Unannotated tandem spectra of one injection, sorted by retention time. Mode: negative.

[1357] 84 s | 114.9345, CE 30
mz,norm. int.
40.2196,6
46.3678,7
47.2459,6
82.3468,6
85.0429,6
90.5010,6
114.9347,100

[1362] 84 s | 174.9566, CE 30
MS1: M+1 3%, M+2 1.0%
mz,norm. int.
42.0551,5
44.9984,32
95.9299,5
112.0488,8
118.9666,8
130.0599,7
146.9619,100
174.9567,6

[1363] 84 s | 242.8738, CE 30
mz,norm. int.
51.0796,19
53.0056,18
90.1144,20
103.0380,19
138.1100,18
242.8744,100

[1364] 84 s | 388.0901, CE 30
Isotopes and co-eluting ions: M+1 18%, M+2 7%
mz,norm. int.
77.1854,34
152.0361,100
152.4164,32
187.5473,34
228.0003,32
271.1392,34

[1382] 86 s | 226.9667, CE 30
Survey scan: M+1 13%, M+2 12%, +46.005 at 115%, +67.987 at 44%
mz,norm. int.
71.2223,42
107.5210,49
130.9844,85
133.3721,48
158.9788,100
220.1438,50

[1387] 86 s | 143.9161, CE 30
mz,norm. int.
40.6941,8
74.5784,8
92.6401,10
99.9262,100
143.9161,20

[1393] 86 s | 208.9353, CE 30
mz,norm. int.
52.5438,96
62.5620,100
71.3928,87
99.9214,93

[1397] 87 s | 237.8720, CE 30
mz,norm. int.
136.8582,13
160.8069,15
160.8240,15
237.8712,100

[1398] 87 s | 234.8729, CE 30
mz,norm. int.
79.3131,11
182.7316,13
198.6196,13
229.1126,12
234.8730,100

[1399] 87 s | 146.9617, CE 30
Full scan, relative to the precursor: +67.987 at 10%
mz,norm. int.
42.9327,50
44.9983,83
59.2253,49
73.7323,54
118.9672,100

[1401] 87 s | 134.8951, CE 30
mz,norm. int.
52.9791,1
92.0252,1
134.8952,100

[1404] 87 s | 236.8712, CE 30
mz,norm. int.
74.0419,26
94.0326,24
111.9017,23
114.1448,26
152.8131,23
236.8722,100

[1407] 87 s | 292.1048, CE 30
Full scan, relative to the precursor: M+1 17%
mz,norm. int.
74.0242,92
74.5405,100
99.0271,90
118.3414,91
282.1341,87

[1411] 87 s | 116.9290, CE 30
mz,norm. int.
73.0298,1
99.9261,2
116.9290,100

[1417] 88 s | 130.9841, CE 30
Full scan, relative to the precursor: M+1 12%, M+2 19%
mz,norm. int.
52.0765,38
58.9527,45
102.9893,100
113.0255,53

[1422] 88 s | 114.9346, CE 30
mz,norm. int.
41.9511,7
65.8925,6
86.9941,7
102.9893,8
114.9345,100

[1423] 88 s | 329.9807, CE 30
mz,norm. int.
62.0607,97
75.1092,82
80.5574,87
128.7221,83
248.6263,100

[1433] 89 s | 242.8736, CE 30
mz,norm. int.
92.8778,28
94.8571,31
131.9910,24
225.2861,21
242.8742,100

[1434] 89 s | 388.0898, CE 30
mz,norm. int.
59.3771,94
137.2993,88
137.3692,93
138.4268,96
281.4396,100

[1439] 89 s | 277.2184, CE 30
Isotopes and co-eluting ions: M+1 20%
mz,norm. int.
59.8607,37
75.5297,41
132.0841,40
277.2182,100

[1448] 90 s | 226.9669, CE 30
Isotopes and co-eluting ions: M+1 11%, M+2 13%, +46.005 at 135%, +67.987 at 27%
mz,norm. int.
74.6161,62
83.5514,61
130.9843,100
158.3508,59

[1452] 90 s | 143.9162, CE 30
mz,norm. int.
99.9262,100
127.8214,9
143.9166,33

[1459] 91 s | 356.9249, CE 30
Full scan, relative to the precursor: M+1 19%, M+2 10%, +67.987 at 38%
mz,norm. int.
70.4885,82
184.6970,100

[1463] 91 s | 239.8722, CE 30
mz,norm. int.
120.0660,22
147.1537,23
239.8710,100

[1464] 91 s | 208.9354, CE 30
mz,norm. int.
65.7961,73
108.0979,82
175.8765,100

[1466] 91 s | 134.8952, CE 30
mz,norm. int.
75.9844,1
92.0255,1
134.8952,100

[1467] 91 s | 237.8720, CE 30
mz,norm. int.
51.0810,13
62.0636,12
63.0379,12
72.8848,16
159.0159,12
237.8723,100

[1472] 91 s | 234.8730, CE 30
mz,norm. int.
51.2030,13
58.3403,15
65.3100,13
69.2476,14
78.1967,15
137.5416,14
216.8636,18
226.9724,13
234.8729,100

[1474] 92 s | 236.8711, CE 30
mz,norm. int.
132.3683,24
191.5349,23
204.0531,31
236.8718,100

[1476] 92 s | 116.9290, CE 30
mz,norm. int.
73.0299,1
99.9261,2
116.9290,100

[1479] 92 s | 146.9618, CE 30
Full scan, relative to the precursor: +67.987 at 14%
mz,norm. int.
45.9471,76
49.1756,74
58.9263,77
100.1455,75
118.9665,100

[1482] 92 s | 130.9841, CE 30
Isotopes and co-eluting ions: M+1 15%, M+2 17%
mz,norm. int.
44.9988,52
102.9892,100
103.1005,67

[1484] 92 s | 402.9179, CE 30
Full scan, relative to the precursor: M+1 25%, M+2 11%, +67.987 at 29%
mz,norm. int.
80.0553,49
120.9637,60
174.9575,100
203.2454,56

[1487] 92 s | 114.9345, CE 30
mz,norm. int.
42.7660,6
43.6733,6
43.9088,6
44.8475,6
46.6024,6
53.5969,7
56.3076,6
70.1161,6
102.9897,9
114.9346,100

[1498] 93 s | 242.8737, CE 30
mz,norm. int.
57.2338,19
74.8581,20
79.7252,19
105.1092,22
106.4231,20
111.4934,20
116.5007,19
153.3336,23
203.7710,20
242.8721,100

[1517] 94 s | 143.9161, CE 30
mz,norm. int.
59.0336,8
99.9262,100
143.9162,31

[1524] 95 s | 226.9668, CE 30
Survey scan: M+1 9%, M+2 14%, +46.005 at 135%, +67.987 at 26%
mz,norm. int.
63.8934,87
89.7835,89
130.9851,100

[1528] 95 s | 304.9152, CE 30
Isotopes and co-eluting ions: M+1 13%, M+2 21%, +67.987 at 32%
mz,norm. int.
99.0472,44
133.1449,47
151.1835,41
174.9566,100
208.9292,40

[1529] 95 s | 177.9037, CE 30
mz,norm. int.
62.9793,47
106.1260,55
109.9269,48
117.1355,52
127.9332,55
177.9035,100

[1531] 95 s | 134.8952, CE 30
mz,norm. int.
65.0540,1
70.9445,1
76.0503,1
92.0259,1
109.8706,1
134.8952,100

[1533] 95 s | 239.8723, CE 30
mz,norm. int.
81.1896,29
131.6098,27
183.6775,36
239.8728,100

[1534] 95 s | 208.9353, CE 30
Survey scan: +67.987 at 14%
mz,norm. int.
51.3992,86
59.3662,90
60.8536,100
89.9051,98

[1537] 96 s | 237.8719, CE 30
mz,norm. int.
51.2489,17
53.9667,17
57.3880,16
63.1813,17
63.3075,20
69.6379,16
132.4132,19
149.4865,18
198.2664,17
237.8716,100

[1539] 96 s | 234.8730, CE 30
mz,norm. int.
57.9754,15
149.0310,13
216.8640,16
234.8728,100

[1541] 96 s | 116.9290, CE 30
mz,norm. int.
73.0298,1
99.9261,2
116.9290,100

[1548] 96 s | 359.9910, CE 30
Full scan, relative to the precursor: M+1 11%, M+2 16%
mz,norm. int.
72.9936,52
138.0569,100
164.0361,71
269.1042,55
344.9696,57

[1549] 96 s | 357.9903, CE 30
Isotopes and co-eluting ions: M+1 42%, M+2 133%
mz,norm. int.
98.9484,61
138.0570,100
164.0367,71
276.0618,53
342.9679,76

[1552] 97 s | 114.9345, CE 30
mz,norm. int.
44.9543,7
65.0784,8
102.9893,11
114.9345,100

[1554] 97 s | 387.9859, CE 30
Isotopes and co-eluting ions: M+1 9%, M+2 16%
mz,norm. int.
57.7367,29
125.2502,32
161.1918,29
209.5982,38
225.2052,34
238.6265,34
328.9733,100

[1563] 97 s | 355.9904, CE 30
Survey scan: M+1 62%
mz,norm. int.
64.3406,39
135.7556,51
138.0569,100
164.0367,80
203.9909,46

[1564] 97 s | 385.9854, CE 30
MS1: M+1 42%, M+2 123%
mz,norm. int.
77.2230,28
79.4467,29
88.4111,33
326.9730,100

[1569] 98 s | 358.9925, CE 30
mz,norm. int.
72.9935,36
92.0746,33
138.0568,100
140.1388,29
148.0412,38
149.0125,31
164.0365,90

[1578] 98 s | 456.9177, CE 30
mz,norm. int.
56.6468,48
57.5434,55
65.6321,52
71.2035,46
85.4071,51
106.1217,44
116.9295,100
126.2248,50
251.4540,53

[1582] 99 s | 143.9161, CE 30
mz,norm. int.
99.9262,100
138.9499,10
143.9157,23

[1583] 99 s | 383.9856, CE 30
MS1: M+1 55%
mz,norm. int.
60.0345,40
78.8800,45
102.1069,40
324.9716,100
337.1502,46
362.8769,47

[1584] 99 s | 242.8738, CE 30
mz,norm. int.
50.5857,21
54.2523,22
57.4846,24
63.3600,22
73.3046,21
79.2775,22
79.5060,22
80.7083,23
129.5447,24
145.8565,23
162.9135,22
242.8741,100

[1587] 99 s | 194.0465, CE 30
mz,norm. int.
116.9287,3
123.0327,3
138.0568,5
176.8958,100

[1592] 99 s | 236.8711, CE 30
mz,norm. int.
52.7283,24
56.7483,23
63.5956,22
63.8134,22
80.4617,26
106.6380,25
124.4933,25
128.0478,20
132.6537,26
165.7380,24
220.3994,24
230.3747,24
236.8718,100

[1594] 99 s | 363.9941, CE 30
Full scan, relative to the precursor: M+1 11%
mz,norm. int.
60.3553,73
63.2132,70
73.2522,100
123.7083,71
204.4292,73
246.6343,87

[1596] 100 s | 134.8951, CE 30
mz,norm. int.
62.0481,1
73.0709,1
78.9473,1
134.8952,100

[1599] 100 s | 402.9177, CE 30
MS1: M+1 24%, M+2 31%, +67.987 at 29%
mz,norm. int.
158.9790,42
174.9570,100
187.1978,30
188.0305,31
366.0313,27

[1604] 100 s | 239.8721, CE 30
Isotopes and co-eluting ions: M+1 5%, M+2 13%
mz,norm. int.
112.8595,25
232.2545,22
239.8728,100

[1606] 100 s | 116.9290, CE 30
mz,norm. int.
73.0298,1
99.9261,2
116.9290,100

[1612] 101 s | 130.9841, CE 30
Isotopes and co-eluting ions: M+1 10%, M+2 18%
mz,norm. int.
44.9984,51
47.1919,31
71.4206,30
102.9893,100

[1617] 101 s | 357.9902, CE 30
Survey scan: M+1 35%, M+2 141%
mz,norm. int.
72.9934,58
138.0568,93
164.0368,100
342.9666,99

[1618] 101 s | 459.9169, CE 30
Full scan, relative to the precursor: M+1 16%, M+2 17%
mz,norm. int.
116.9295,100
121.1442,59

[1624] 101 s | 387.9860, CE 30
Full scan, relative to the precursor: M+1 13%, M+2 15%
mz,norm. int.
54.9055,79
70.0289,78
74.0247,92
131.1019,76
133.0327,82
328.9778,100

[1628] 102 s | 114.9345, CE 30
mz,norm. int.
44.9985,8
71.0146,10
92.9386,7
102.9892,16
114.9344,100

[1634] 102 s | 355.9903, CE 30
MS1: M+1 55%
mz,norm. int.
67.0563,60
100.0298,63
138.0570,77
164.0363,100

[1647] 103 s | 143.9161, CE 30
mz,norm. int.
74.0692,6
99.9262,100
140.1346,7
143.9169,19

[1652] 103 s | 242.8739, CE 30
mz,norm. int.
87.9848,23
131.0764,28
149.9236,25
242.8740,100

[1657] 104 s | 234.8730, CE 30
mz,norm. int.
57.1201,16
92.6716,17
117.5478,16
127.8724,16
178.7752,16
234.8722,100

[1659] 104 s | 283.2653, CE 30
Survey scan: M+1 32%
mz,norm. int.
69.6988,29
83.3841,30
99.3031,28
283.2665,100

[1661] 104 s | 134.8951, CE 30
mz,norm. int.
84.9706,1
92.0255,1
134.8952,100

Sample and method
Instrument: Thermo Orbitrap Exploris 120
This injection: treatment: thermophilic isolate inoculated, 55 C for 48 hours; method: negative ion mode; material: sterilized milk culture; strain: isolate BR2; group: thermophile; chromatography: Reversed phase; ACQUITY UPLC HSS T3 (150 x 2.1mm,1.8um)
Study: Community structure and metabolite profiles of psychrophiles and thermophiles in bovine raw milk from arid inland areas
